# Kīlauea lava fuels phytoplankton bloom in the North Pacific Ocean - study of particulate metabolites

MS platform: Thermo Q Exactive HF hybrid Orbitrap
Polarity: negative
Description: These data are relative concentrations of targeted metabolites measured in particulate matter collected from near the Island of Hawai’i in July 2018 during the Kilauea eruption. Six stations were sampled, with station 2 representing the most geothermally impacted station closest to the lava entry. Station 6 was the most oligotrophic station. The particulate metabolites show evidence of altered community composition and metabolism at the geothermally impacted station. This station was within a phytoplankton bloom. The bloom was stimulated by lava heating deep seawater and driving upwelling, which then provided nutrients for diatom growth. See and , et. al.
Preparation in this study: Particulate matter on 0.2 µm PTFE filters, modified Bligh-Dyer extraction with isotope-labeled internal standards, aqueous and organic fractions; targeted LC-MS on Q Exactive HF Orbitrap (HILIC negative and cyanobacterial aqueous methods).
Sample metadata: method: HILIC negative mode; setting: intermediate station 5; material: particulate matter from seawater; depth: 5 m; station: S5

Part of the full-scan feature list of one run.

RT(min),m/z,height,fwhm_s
12.11,117.0397,1.3e5,64
12.12,60.9474,1.4e5,70
12.12,270.0661,6.5e4,10
12.14,346.0564,1.8e5,13
12.16,139.0315,1.5e5,11
12.16,135.9442,1.4e5,37
12.16,391.0216,1.2e5,15
12.16,103.0390,5.9e4,15
12.16,212.8726,5.5e4,12
12.17,107.0352,3.0e5,4
12.17,214.0796,2.0e5,26
12.17,132.0558,1.9e5,9
12.17,118.0402,1.3e5,5
12.17,109.0397,1.2e5,15
12.17,92.0243,1.1e5,15
12.17,152.9260,5.1e4,7
12.19,60.9766,9.0e4,23
12.20,61.0269,1.5e5,34
12.22,208.9406,1.3e5,16
12.27,188.0559,7.9e4,6
12.27,168.8355,4.4e4,9
12.28,60.9788,8.8e4,27
12.30,60.9742,1.0e5,49
12.31,112.9845,8.7e4,27
12.33,77.9685,5.8e4,13
12.33,239.1399,4.3e4,8
12.34,283.6296,6.1e4,72
12.36,194.9964,2.3e5,8
12.36,143.1069,1.4e5,88
12.36,141.0006,1.3e5,64
12.36,61.0071,6.7e4,8
12.36,135.8939,5.5e4,18
12.38,211.2816,5.7e4,27
12.39,186.0253,3.1e5,9
12.39,203.9916,1.2e5,8
12.39,244.0164,9.9e4,6
12.39,61.0082,9.8e4,24
12.39,104.9852,8.6e4,38
12.41,102.0549,3.1e5,8
12.41,60.9566,1.7e5,14
